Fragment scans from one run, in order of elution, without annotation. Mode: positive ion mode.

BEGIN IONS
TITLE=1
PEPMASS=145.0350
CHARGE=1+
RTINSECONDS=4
84.960 13
97.008 5
104.008 4
121.966 13
122.019 100
END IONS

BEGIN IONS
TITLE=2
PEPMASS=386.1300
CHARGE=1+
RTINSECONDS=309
123.911 4
156.011 6
157.941 4
229.108 47
230.116 18
231.123 19
386.127 100
END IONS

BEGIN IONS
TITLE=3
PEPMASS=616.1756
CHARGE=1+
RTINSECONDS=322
498.149 19
499.156 2
543.142 2
557.163 56
558.167 13
616.176 100
END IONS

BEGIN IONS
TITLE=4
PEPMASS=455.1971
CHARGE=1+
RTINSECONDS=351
53.979 3
365.115 13
382.143 12
438.170 8
455.197 100
END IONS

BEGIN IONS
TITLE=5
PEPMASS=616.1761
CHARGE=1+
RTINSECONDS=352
131.111 3
153.978 3
231.148 3
355.018 3
498.149 13
499.155 5
557.163 41
558.167 6
616.176 100
END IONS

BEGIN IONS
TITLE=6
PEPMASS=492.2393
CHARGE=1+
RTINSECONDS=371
136.114 4
136.931 17
154.942 38
155.010 7
172.953 40
192.956 4
197.984 10
210.968 40
228.979 20
313.206 5
375.157 5
431.186 19
439.137 5
449.198 100
450.201 22
492.242 21
END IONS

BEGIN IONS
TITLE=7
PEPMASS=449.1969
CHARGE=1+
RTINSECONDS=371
92.094 5
126.152 6
136.931 32
137.000 11
154.941 62
155.011 9
172.953 53
210.968 52
228.979 41
367.882 6
393.173 9
430.091 6
449.197 100
END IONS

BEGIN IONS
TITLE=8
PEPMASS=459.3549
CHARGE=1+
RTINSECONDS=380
59.046 2
176.991 4
226.015 3
313.273 3
417.238 23
459.355 100
END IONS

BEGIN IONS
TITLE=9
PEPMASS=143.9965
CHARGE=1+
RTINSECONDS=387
56.965 8
61.928 7
62.929 18
70.013 7
78.997 3
79.018 22
84.960 98
88.023 8
97.007 4
102.955 3
102.970 11
103.955 14
104.008 2
114.956 4
115.964 2
116.972 24
118.967 8
119.968 7
120.023 18
120.965 40
121.966 100
122.019 94
132.966 2
140.029 3
END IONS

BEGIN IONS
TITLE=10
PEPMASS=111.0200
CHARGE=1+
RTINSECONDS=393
70.942 13
72.937 2
77.999 9
78.999 4
87.004 43
88.004 100
88.952 5
89.002 25
96.009 3
97.009 43
98.007 11
106.015 2
END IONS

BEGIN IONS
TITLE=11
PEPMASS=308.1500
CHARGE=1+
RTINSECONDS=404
68.959 2
112.973 3
135.179 3
152.979 3
210.034 3
220.905 4
238.073 23
239.081 5
251.081 100
252.085 11
259.989 3
308.152 38
END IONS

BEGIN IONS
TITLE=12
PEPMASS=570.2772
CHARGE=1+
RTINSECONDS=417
56.903 4
81.060 5
124.937 43
142.947 9
196.912 5
216.986 6
234.996 9
439.901 6
465.236 100
466.238 11
483.245 94
521.830 6
END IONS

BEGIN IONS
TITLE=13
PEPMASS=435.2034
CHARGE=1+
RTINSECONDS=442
131.000 13
140.984 36
143.000 9
151.005 8
153.021 9
155.000 9
157.016 35
163.005 7
165.020 11
167.000 8
169.015 13
171.030 8
174.990 19
177.021 8
179.037 8
181.053 9
183.031 26
185.010 29
189.005 7
195.031 9
201.005 9
207.067 8
215.021 21
219.068 8
228.999 20
243.015 50
245.032 13
257.033 37
259.048 20
283.048 11
285.063 24
297.061 12
323.077 8
337.095 9
360.168 26
435.203 100
END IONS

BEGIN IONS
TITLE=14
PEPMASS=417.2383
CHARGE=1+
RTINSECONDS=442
56.965 3
189.061 2
225.903 3
253.106 2
292.185 2
339.379 2
343.154 4
343.195 100
344.198 14
361.204 5
END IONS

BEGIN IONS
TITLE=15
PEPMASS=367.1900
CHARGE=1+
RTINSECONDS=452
97.937 6
116.972 42
116.984 13
131.000 11
143.000 8
145.016 9
157.016 12
158.995 37
170.994 24
173.011 41
174.990 62
177.005 32
181.052 14
185.010 16
187.027 8
189.005 60
191.021 11
199.025 7
205.158 6
285.134 34
303.146 100
307.964 7
321.159 54
339.168 12
END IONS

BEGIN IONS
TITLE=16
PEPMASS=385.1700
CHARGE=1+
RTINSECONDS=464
131.000 12
140.984 34
143.000 23
153.992 11
155.000 16
157.016 11
167.000 13
169.016 14
170.995 33
174.990 41
177.021 13
182.995 11
185.010 21
186.990 13
189.005 93
191.000 12
191.036 10
197.010 15
199.026 10
203.020 21
205.015 10
207.032 13
209.011 19
211.026 21
215.020 19
217.052 13
223.027 15
231.068 10
237.042 12
249.042 10
251.057 11
263.058 12
271.099 10
275.056 10
277.073 13
385.167 100
END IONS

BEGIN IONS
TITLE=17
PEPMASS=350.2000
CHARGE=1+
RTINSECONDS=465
57.070 2
71.086 2
223.087 3
239.081 20
251.081 100
252.085 8
327.162 2
350.198 9
END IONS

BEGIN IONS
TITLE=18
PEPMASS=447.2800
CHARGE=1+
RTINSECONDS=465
98.984 30
106.107 4
134.982 19
155.010 89
183.041 100
286.803 5
END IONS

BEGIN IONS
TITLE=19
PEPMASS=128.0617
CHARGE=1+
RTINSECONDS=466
55.935 21
57.935 6
59.061 6
59.931 97
60.045 2
69.948 3
82.065 3
85.007 37
86.097 4
86.941 25
86.965 3
100.957 3
104.952 27
116.972 6
117.959 6
118.967 100
120.965 12
128.062 36
END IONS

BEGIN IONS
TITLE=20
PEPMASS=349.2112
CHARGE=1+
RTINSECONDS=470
130.988 1
251.081 23
265.257 1
273.320 1
280.905 1
346.886 1
349.211 100
END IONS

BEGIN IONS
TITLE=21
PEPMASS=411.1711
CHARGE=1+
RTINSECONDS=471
109.894 3
113.000 7
119.904 3
138.032 3
140.069 3
155.025 3
169.025 13
187.069 3
217.938 3
229.103 3
293.809 3
327.077 100
328.080 12
337.183 5
369.124 45
370.127 5
406.851 4
411.173 12
END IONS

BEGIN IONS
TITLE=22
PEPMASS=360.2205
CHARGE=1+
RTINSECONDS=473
91.054 3
319.194 100
320.198 13
337.204 71
338.207 8
360.220 3
END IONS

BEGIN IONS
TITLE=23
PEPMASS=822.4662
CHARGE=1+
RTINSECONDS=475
62.982 5
88.997 16
110.122 4
144.181 4
162.907 7
184.073 26
327.226 100
328.231 5
430.177 8
END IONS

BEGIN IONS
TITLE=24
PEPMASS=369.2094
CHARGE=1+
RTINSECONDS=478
58.029 3
65.927 4
91.980 4
103.941 4
110.976 4
128.982 4
152.841 4
280.981 4
369.210 100
END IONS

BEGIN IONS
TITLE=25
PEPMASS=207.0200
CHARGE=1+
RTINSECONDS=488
115.964 100
116.971 3
133.974 25
156.991 4
165.991 7
184.001 11
END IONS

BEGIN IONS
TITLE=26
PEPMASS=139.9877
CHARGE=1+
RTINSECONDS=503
57.935 18
74.097 7
98.961 10
116.972 100
139.988 5
END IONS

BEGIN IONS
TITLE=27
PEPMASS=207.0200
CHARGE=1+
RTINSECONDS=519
115.964 100
116.972 4
133.975 23
156.990 4
165.114 5
165.991 10
184.002 12
END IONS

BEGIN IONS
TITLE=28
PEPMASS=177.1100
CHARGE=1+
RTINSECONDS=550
59.065 6
88.021 29
119.049 13
120.008 6
132.058 6
136.087 15
150.067 7
153.937 36
177.114 100
END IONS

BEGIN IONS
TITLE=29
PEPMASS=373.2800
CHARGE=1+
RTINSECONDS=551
70.965 6
130.877 6
244.963 7
246.127 12
260.143 100
274.157 8
279.922 9
373.275 16
END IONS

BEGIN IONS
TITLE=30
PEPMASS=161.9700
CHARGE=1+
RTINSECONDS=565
69.041 78
111.968 100
116.936 68
END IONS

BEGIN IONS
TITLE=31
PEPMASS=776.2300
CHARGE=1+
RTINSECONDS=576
73.047 48
91.057 100
149.045 29
167.055 47
185.210 7
223.063 41
225.043 42
267.825 7
281.051 10
285.009 53
299.061 81
300.062 10
316.225 7
355.069 87
356.073 10
359.028 53
371.103 16
380.074 7
425.302 8
429.091 12
445.121 8
END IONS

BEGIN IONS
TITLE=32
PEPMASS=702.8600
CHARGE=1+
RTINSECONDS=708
90.977 51
158.964 59
184.073 17
226.951 100
294.937 3
362.927 11
END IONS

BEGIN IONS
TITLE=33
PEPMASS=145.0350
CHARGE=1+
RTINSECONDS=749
55.935 5
62.929 12
72.937 5
84.960 9
90.948 6
97.008 6
103.955 9
104.009 4
118.967 7
121.966 66
122.019 100
126.955 9
END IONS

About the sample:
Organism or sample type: Mus musculus
MS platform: Q Exactive
Preparation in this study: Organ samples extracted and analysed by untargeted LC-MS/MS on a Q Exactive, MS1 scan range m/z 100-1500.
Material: lung
Sex: female
Project: ABX 3D Mouse Plates 22-28
